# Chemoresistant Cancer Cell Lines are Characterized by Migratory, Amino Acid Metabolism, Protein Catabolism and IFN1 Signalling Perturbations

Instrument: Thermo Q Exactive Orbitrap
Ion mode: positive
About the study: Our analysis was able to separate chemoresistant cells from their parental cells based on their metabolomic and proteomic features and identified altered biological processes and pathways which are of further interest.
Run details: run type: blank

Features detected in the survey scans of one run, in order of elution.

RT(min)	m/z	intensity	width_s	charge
31.38	250.1184	5.9e5	21	-
31.40	233.8755	6.9e5	6	-
31.43	422.7437	4.4e5	7	-
31.43	192.1385	3.7e5	10	-
31.44	331.8130	5.4e5	11	-
31.44	106.0863	4.8e5	8	-
31.46	249.1846	4.2e5	15	-
31.47	291.0951	9.1e5	7	-
31.50	326.8232	5.9e5	6	-
31.50	331.7245	4.2e5	6	-
31.54	104.0706	5.8e5	28	-
31.55	168.9461	6.8e5	31	-
31.57	287.8152	5.3e5	13	-
31.58	589.6442	5.5e5	6	-
31.61	212.0846	3.9e5	7	-
31.63	145.0081	1.1e6	9	-
31.63	326.8233	5.9e5	7	-
31.66	331.2537	4.8e5	9	-
31.66	376.7475	3.7e5	12	-
31.69	233.8761	7.1e5	14	-
31.69	212.0328	5.7e5	5	-
31.69	335.8090	4.6e5	26	-
31.69	194.8940	4.4e5	11	-
31.69	324.7822	4.3e5	7	-
31.70	229.1813	5.2e5	26	-
31.72	233.9392	9.3e5	9	-
31.72	461.6839	7.2e5	17	-
31.72	421.0548	6.4e5	48	-
31.72	232.1907	5.8e5	9	-
31.72	227.1875	5.7e5	20	-
31.72	212.1056	5.1e5	22	-
31.73	235.8739	6.5e5	9	-
31.73	235.9581	5.8e5	9	-
31.75	233.9464	4.9e5	7	-
31.76	209.1650	4.1e5	14	-
31.79	324.8059	6.1e5	13	-
31.82	340.2812	5.4e5	9	-
31.84	331.7236	4.5e5	14	-
31.88	376.7470	4.4e5	6	-
